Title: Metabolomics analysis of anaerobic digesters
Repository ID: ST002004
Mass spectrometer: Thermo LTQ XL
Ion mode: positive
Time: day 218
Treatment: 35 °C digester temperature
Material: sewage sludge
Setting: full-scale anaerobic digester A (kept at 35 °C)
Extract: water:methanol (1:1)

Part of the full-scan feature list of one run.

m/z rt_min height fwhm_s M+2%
325.068 19.84 1.2e4 16 -
141.005 19.84 7.8e3 5 -
64.015 19.86 2.5e5 5 -
164.106 19.86 7.7e4 4 -
164.120 19.86 1.4e4 12 -
302.305 19.86 1.0e4 14 -
114.091 19.87 1.2e4 16 -
164.079 19.87 9.9e3 16 -
120.966 19.89 1.2e4 14 -
81.044 19.89 9.4e3 24 -
130.159 19.90 1.9e5 28 -
192.141 19.90 5.7e4 28 -
289.113 19.90 1.1e4 17 -
146.099 19.90 1.0e4 33 -
166.966 19.90 8.2e3 14 -
267.172 19.90 8.1e3 22 -
74.096 19.92 1.5e5 75 -
56.049 19.92 9.5e3 12 -
77.071 19.95 1.5e4 11 -
200.026 19.95 1.1e4 11 -
321.957 19.95 1.0e4 16 -
139.990 19.95 8.9e3 15 -
194.575 19.95 7.7e3 42 -
104.992 19.96 7.9e3 12 -
165.109 19.98 3.5e5 12 -
140.001 19.98 1.9e5 8 -
286.106 19.98 2.2e4 14 -
326.068 19.98 1.5e4 20 -
164.079 19.98 1.3e4 7 -
609.176 19.98 8.0e3 18 -
164.140 20.01 1.4e4 17 -
158.984 20.01 7.8e3 13 -
286.107 20.02 2.1e4 17 -
406.202 20.02 8.7e3 35 -
268.097 20.04 3.9e4 5 -
114.091 20.04 1.6e4 44 -
455.347 20.04 1.1e4 50 -
83.060 20.04 9.5e3 27 -
378.321 20.04 7.7e3 9 -
184.045 20.04 7.6e3 5 -
81.987 20.05 2.3e4 10 -
204.141 20.05 1.7e4 33 -
141.005 20.05 8.0e3 30 -
523.302 20.07 1.1e4 13 -
286.100 20.08 8.0e3 21 -
96.921 20.10 7.5e3 18 -
325.072 20.11 2.2e4 5 -
138.938 20.11 7.9e3 15 -
200.026 20.11 7.8e3 19 -
217.049 20.11 7.7e3 9 -
305.087 20.13 9.6e3 43 -
59.059 20.14 1.9e4 8 -
502.373 20.16 9.5e3 39 -
118.086 20.17 1.8e4 6 -
200.019 20.17 8.2e3 14 -
182.947 20.17 8.0e3 27 -
181.028 20.19 2.2e5 126 -
64.015 20.19 2.1e5 5 -
286.107 20.20 2.0e4 16 -
158.985 20.20 9.3e3 6 -
166.966 20.22 8.1e3 7 -
104.107 20.25 1.0e4 20 -
165.109 20.26 3.2e5 9 -
64.015 20.26 2.4e5 10 -
158.996 20.26 4.7e4 11 -
199.001 20.28 1.3e4 27 -
124.095 20.28 8.3e3 11 -
81.987 20.29 3.0e4 23 -
288.117 20.29 1.5e4 29 -
286.128 20.31 1.0e4 21 -
207.159 20.31 9.6e3 58 -
146.094 20.32 2.3e4 18 -
83.060 20.32 9.1e3 32 -
168.122 20.34 8.6e3 7 -
164.094 20.35 9.0e3 4 -
80.993 20.35 8.4e3 14 -
164.107 20.37 6.2e4 9 -
286.120 20.37 2.7e4 63 -
158.985 20.37 1.1e4 6 -
158.154 20.37 7.7e3 16 -
88.075 20.38 8.1e4 13 -
165.109 20.40 3.4e5 7 -
325.068 20.40 1.5e4 7 -
411.321 20.40 8.2e3 7 -
64.015 20.43 2.4e5 6 -
164.120 20.44 1.6e4 13 -
164.140 20.44 1.1e4 13 -
406.202 20.44 7.8e3 20 -
192.141 20.46 5.7e4 23 -
286.121 20.47 2.1e4 11 -
164.114 20.50 5.0e4 10 -
158.996 20.50 5.0e4 50 -
256.939 20.52 9.8e3 24 -
166.116 20.52 9.7e3 10 -
164.128 20.52 8.6e3 11 -
268.102 20.53 1.8e4 31 -
151.096 20.53 1.0e4 18 -
64.015 20.55 2.1e5 4 -
286.107 20.55 2.4e4 6 -
184.045 20.55 1.1e4 10 -
60.045 20.55 1.1e4 8 -
165.109 20.56 3.6e5 4 -
120.966 20.56 1.5e4 10 -
59.061 20.56 1.2e4 7 -
274.274 20.56 8.6e3 11 -
114.091 20.58 1.1e4 6 -
523.302 20.58 7.5e3 9 -
288.117 20.59 1.6e4 7 -
180.950 20.59 1.1e4 12 -
98.975 20.61 1.0e4 27 -
64.015 20.62 2.4e5 5 -
269.100 20.62 7.7e3 12 -
193.143 20.62 7.7e3 15 -
164.124 20.65 1.2e4 14 -
463.302 20.65 7.9e3 34 -
286.108 20.68 1.9e4 8 -
164.140 20.68 9.4e3 11 -
130.159 20.70 2.1e5 90 -
212.086 20.70 1.1e4 42 -
222.152 20.70 9.5e3 36 -
267.171 20.70 8.0e3 24 -
165.109 20.71 3.2e5 10 -
64.015 20.71 2.1e5 5 -
81.987 20.71 3.0e4 61 -
124.095 20.71 2.0e4 15 -
184.045 20.71 8.8e3 6 -
56.049 20.71 8.5e3 10 -
326.067 20.73 2.1e4 7 -
372.347 20.73 7.6e3 6 -
165.965 20.74 3.4e4 38 -
325.073 20.74 2.1e4 64 -
104.107 20.74 1.1e4 19 -
80.993 20.74 8.2e3 20 -
325.069 20.76 1.7e4 11 -
165.109 20.77 3.5e5 5 -
164.106 20.77 9.2e4 10 -
158.153 20.77 1.1e4 11 -
218.996 20.77 1.1e4 32 -
330.336 20.77 8.0e3 27 -
222.004 20.77 7.6e3 12 -
164.140 20.79 1.9e4 9 -
164.079 20.79 1.8e4 14 -
146.099 20.79 1.3e4 34 -
146.094 20.80 2.6e4 8 -
288.117 20.80 1.7e4 13 -
66.149 20.80 1.0e4 109 -
164.106 20.83 6.5e4 6 -
269.102 20.83 7.8e3 6 -
286.106 20.85 2.2e4 28 -
268.097 20.86 2.3e4 24 -
164.126 20.86 9.8e3 11 -
164.116 20.88 3.3e4 17 -
164.140 20.89 1.9e4 5 -
164.127 20.89 9.0e3 11 -
164.079 20.91 2.0e4 9 -
112.896 20.91 1.6e4 9 -
180.995 20.91 9.0e3 12 -
74.096 20.92 1.2e5 10 -
286.123 20.97 1.7e4 5 -
112.895 20.98 1.8e4 59 -
449.216 20.98 1.0e4 24 -
64.015 21.00 2.4e5 20 -
268.103 21.00 2.3e4 20 -
204.016 21.00 1.0e4 30 -
330.337 21.00 8.7e3 11 -
182.947 21.00 8.6e3 28 -
165.109 21.01 3.7e5 18 -
192.141 21.01 6.3e4 43 -
364.091 21.01 3.0e4 90 -
77.004 21.01 8.7e3 29 -
105.042 21.01 8.5e3 26 -
146.094 21.03 1.9e4 20 -
243.287 21.03 1.0e4 42 -
287.117 21.04 1.9e5 121 -
98.975 21.04 7.9e3 14 -
463.302 21.06 8.7e3 33 -
305.087 21.07 9.7e3 22 -
274.274 21.07 8.1e3 28 -
406.202 21.09 1.2e4 23 -
118.086 21.12 2.3e4 9 -
151.096 21.12 9.0e3 23 -
286.126 21.13 9.9e3 24 -
181.978 21.13 7.8e3 15 -
112.895 21.16 1.5e4 14 -
83.060 21.16 1.3e4 17 -
165.109 21.18 3.6e5 4 -
114.091 21.18 1.4e4 10 -
80.993 21.18 7.7e3 23 -
88.075 21.24 9.7e4 91 -
326.068 21.24 1.6e4 19 -
325.073 21.25 2.2e4 8 -
165.109 21.27 3.6e5 6 -
287.117 21.27 1.8e5 112 -
326.067 21.27 2.0e4 30 -
242.087 21.27 1.9e4 16 -
289.113 21.27 1.1e4 68 -
64.015 21.28 2.1e5 18 -
165.965 21.28 2.7e4 54 -
358.367 21.28 1.3e4 32 -
286.098 21.28 9.5e3 19 -
286.101 21.28 9.5e3 7 -
286.120 21.31 2.7e4 4 -
104.992 21.31 7.8e3 7 -
286.107 21.33 2.4e4 14 -
120.966 21.34 1.1e4 13 -
114.091 21.36 1.7e4 66 -
164.079 21.36 1.0e4 9 -
370.331 21.36 7.7e3 11 -
81.044 21.37 8.8e3 44 -
286.107 21.39 2.3e4 13 -
59.061 21.39 2.2e4 7 -
286.121 21.39 2.1e4 21 -
502.373 21.39 1.2e4 14 -
286.105 21.40 1.9e4 5 -
165.116 21.40 1.8e4 26 -
164.094 21.40 1.1e4 17 -
120.966 21.42 1.8e4 9 -
64.015 21.45 2.0e5 7 -
74.096 21.45 1.3e5 69 -
204.141 21.45 1.5e4 37 -
449.217 21.45 1.0e4 7 -
130.058 21.45 9.0e3 6 -
330.336 21.45 7.9e3 9 -
77.071 21.46 9.6e3 31 -
150.094 21.46 8.3e3 10 -
289.113 21.48 1.1e4 47 -
286.128 21.48 1.0e4 6 -
256.939 21.49 7.7e3 10 -
181.978 21.51 7.5e3 33 -
192.141 21.52 5.7e4 113 -
112.895 21.52 2.1e4 23 -
104.992 21.52 8.9e3 17 -
268.098 21.54 1.9e4 9 -
117.113 21.54 1.3e4 9 -
104.107 21.54 9.3e3 50 -
325.072 21.55 1.9e4 18 -
165.109 21.57 3.7e5 7 -
164.140 21.57 1.5e4 13 -
164.079 21.57 1.3e4 10 -
146.093 21.64 2.0e4 14 -
114.892 21.64 1.0e4 24 -
164.119 21.66 2.1e4 35 -
146.094 21.66 1.6e4 9 -
98.975 21.67 9.6e3 13 -
260.044 21.67 9.4e3 12 -
523.302 21.67 9.1e3 14 -
164.107 21.72 9.3e4 9 -
286.106 21.75 1.9e4 36 -
479.276 21.75 1.1e4 23 -
77.004 21.75 8.0e3 19 -
212.086 21.76 1.9e4 5 -
151.096 21.76 9.4e3 6 -
81.987 21.79 2.4e4 26 -
164.126 21.79 1.1e4 20 -
81.044 21.79 1.0e4 17 -
104.107 21.79 8.1e3 23 -
325.073 21.81 2.6e4 24 -
411.322 21.81 8.2e3 41 -
164.140 21.82 2.1e4 23 -
112.895 21.82 1.6e4 51 -
114.091 21.82 1.6e4 11 -
195.122 21.82 7.9e3 30 -
101.071 21.84 6.5e4 137 -
64.015 21.85 1.7e5 4 -
77.004 21.85 1.0e4 23 -
164.121 21.87 1.7e4 12 -
268.097 21.88 3.3e4 6 -
164.106 21.90 9.3e4 12 -
164.124 21.90 1.6e4 7 -
166.116 21.90 1.5e4 8 -
164.093 21.90 1.2e4 24 -
66.149 21.90 8.5e3 34 -
60.057 21.90 8.3e3 19 -
223.005 21.94 1.1e4 31 -
117.113 21.94 7.5e3 6 -
435.250 21.96 1.1e4 6 -
77.071 21.99 1.1e4 24 -
222.151 21.99 7.6e3 11 -
165.107 22.00 2.1e4 50 -
398.002 22.02 9.2e3 6 -
164.089 22.02 7.8e3 12 -
166.106 22.03 2.3e5 138 -
146.980 22.03 1.6e4 37 -
449.216 22.03 1.3e4 48 -
114.892 22.03 7.6e3 14 -
222.163 22.03 7.6e3 5 -
246.206 22.05 4.2e4 216 -
286.123 22.05 1.6e4 5 -
302.305 22.05 1.3e4 82 -
158.153 22.05 1.0e4 21 -
286.106 22.06 1.8e4 26 -
114.091 22.08 1.9e4 14 -
204.141 22.08 1.6e4 27 -
289.113 22.08 1.1e4 16 -
120.966 22.09 1.5e4 23 -
165.109 22.12 3.5e5 5 -
60.044 22.12 3.3e5 8 -
164.107 22.12 8.5e4 5 -
123.091 22.14 3.6e5 10 -
164.171 22.15 2.8e4 210 -
164.049 22.15 2.7e4 353 -
146.093 22.15 2.2e4 7 -
146.094 22.17 2.1e4 6 -
326.067 22.17 1.9e4 10 -
219.017 22.17 1.7e4 33 -
479.275 22.17 1.1e4 21 -
130.058 22.17 8.5e3 17 -
523.302 22.18 8.5e3 5 -
164.120 22.20 2.7e4 7 -
164.100 22.20 2.2e4 8 -
151.096 22.20 8.0e3 37 -
325.073 22.21 1.7e4 11 -
502.373 22.21 8.9e3 41 -
164.128 22.21 8.0e3 30 -
81.988 22.23 2.5e4 52 -
105.042 22.23 8.8e3 44 -
88.075 22.25 8.6e4 19 -
166.114 22.29 2.2e4 51 -
183.047 22.29 1.2e4 35 -
60.057 22.29 8.3e3 40 -
130.159 22.31 1.6e5 80 -
146.093 22.31 2.6e4 6 -
136.940 22.31 2.6e4 7 -
326.068 22.31 1.0e4 20 -
64.015 22.32 2.0e5 22 -
286.122 22.32 1.9e4 31 -
208.990 22.32 1.7e4 5 -
325.073 22.32 1.7e4 24 -
288.117 22.32 1.5e4 57 -
77.004 22.32 9.7e3 5 -
170.128 22.34 2.1e4 35 -
164.107 22.35 1.0e5 12 -
286.106 22.35 1.9e4 31 -
438.378 22.35 7.6e3 6 -
571.220 22.37 8.6e3 24 -
165.965 22.40 2.3e4 50 -
146.094 22.40 1.5e4 11 -
64.015 22.41 1.7e5 5 -
178.125 22.41 2.9e4 80 -
164.079 22.41 1.4e4 14 -
199.180 22.41 1.2e4 37 -
406.202 22.41 7.9e3 18 -
140.001 22.43 8.4e4 32 -
268.098 22.50 1.8e4 20 -
325.069 22.50 1.5e4 8 -
182.031 22.50 8.5e3 9 -
289.112 22.52 7.8e3 24 -
64.015 22.53 1.7e5 20 -
146.093 22.53 3.2e4 7 -
136.940 22.53 2.2e4 14 -
164.125 22.53 1.1e4 43 -
56.049 22.53 8.5e3 23 -
164.079 22.55 2.2e4 20 -
268.097 22.56 2.2e4 11 -
114.091 22.56 1.6e4 19 -
117.113 22.56 1.3e4 14 -
165.109 22.58 3.5e5 5 -
164.140 22.58 1.8e4 6 -
74.096 22.59 1.1e5 33 -
326.066 22.59 1.4e4 40 -
263.178 22.59 1.1e4 5 -
88.075 22.64 9.2e4 21 -
124.086 22.64 1.2e4 33 -
164.094 22.64 9.4e3 12 -
164.127 22.64 8.7e3 15 -
166.106 22.65 2.5e5 99 -
479.276 22.67 9.6e3 54 -
146.095 22.67 9.5e3 6 -
449.218 22.67 9.0e3 5 -
268.103 22.71 1.8e4 32 -
114.091 22.71 1.6e4 34 -
325.071 22.71 1.2e4 8 -
286.101 22.71 8.3e3 14 -
399.999 22.73 9.6e3 20 -
182.031 22.73 9.5e3 9 -
123.091 22.76 2.8e5 5 -
166.112 22.76 2.0e4 14 -
104.107 22.76 8.3e3 78 -
289.112 22.76 7.6e3 8 -
123.091 22.77 2.8e5 8 -
268.099 22.77 1.4e4 9 -
167.110 22.77 1.4e4 39 -
64.015 22.79 1.8e5 9 -
297.991 22.79 1.1e4 23 -
83.060 22.79 9.1e3 114 -
183.047 22.80 9.6e3 14 -
382.028 22.80 7.6e3 28 -
463.303 22.82 7.6e3 10 -
136.940 22.83 2.6e4 55 -
247.209 22.83 9.8e3 16 -
164.106 22.85 6.8e4 6 -
325.072 22.85 2.1e4 13 -
146.099 22.85 1.3e4 34 -
286.106 22.85 1.3e4 6 -
269.100 22.85 8.0e3 8 -
123.091 22.86 3.1e5 5 -
120.966 22.88 9.6e3 33 -
286.101 22.88 7.6e3 7 -
165.109 22.89 3.7e5 13 -
60.057 22.91 8.1e3 6 -
